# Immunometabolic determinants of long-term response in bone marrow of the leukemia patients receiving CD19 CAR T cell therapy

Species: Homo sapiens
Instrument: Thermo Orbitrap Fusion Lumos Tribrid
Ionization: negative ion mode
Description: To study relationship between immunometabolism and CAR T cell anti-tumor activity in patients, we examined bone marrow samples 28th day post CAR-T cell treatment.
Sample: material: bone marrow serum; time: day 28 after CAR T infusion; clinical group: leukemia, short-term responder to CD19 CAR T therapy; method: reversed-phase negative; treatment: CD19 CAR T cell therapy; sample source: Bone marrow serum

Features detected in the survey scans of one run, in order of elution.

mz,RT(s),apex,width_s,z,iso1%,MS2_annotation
791.1857,787,1.6e6,9,-,-,
689.2613,789,4.7e6,9,1,53,
803.5643,789,4.6e6,15,-,-,
643.2551,789,2.0e6,9,1,38,C29H37FN8O6P-
688.2621,789,4.3e6,9,-,-,
804.5743,789,3.9e6,15,1,44,
828.5766,789,2.9e6,14,-,-,
115.9207,791,1.8e6,5,-,-,
540.3310,792,1.6e8,11,1,29,
480.3097,792,4.6e7,11,1,26,C23H47NO7P-
1035.6636,792,6.2e6,8,1,60,
830.5912,792,3.5e6,14,1,47,PC 36:2; C44H84NO8P [M+HCOO]-
802.5607,792,9.3e6,15,-,-,
530.3026,792,2.1e6,11,1,30,
854.5918,792,1.9e6,15,-,-,PC 38:4; C46H84NO8P [M+HCOO]-
829.5798,792,1.6e6,13,-,-,
255.2329,792,1.5e6,11,1,21,
608.3190,793,3.8e6,11,1,30,
231.9317,794,3.8e6,20,-,-,
230.9559,799,2.0e6,14,-,-,
506.3251,800,5.6e6,12,1,27,
566.3463,801,2.1e7,12,1,31,LPC 18:1; C26H52NO7P [M+HCOO]-
180.9735,801,5.0e6,22,-,-,
154.9742,803,3.3e6,20,-,-,
239.9030,806,1.6e6,21,-,-,
132.8678,806,2.3e6,16,-,-,
102.9488,807,1.6e6,18,-,-,
190.9285,808,6.1e6,18,-,-,
146.9386,808,4.9e6,19,-,-,
336.8589,808,2.4e6,12,-,-,
134.8653,808,2.0e6,15,-,-,
206.9726,809,2.1e6,21,-,-,
307.8561,811,3.1e6,15,1,5,
235.9261,812,1.2e7,26,1,5,
352.8536,812,1.6e6,23,-,-,
145.9308,814,2.6e6,27,-,-,
225.8974,815,2.8e6,15,1,2,
215.8684,816,2.0e6,12,-,-,
173.9262,818,1.8e6,11,-,-,
129.9364,818,2.4e6,11,-,-,
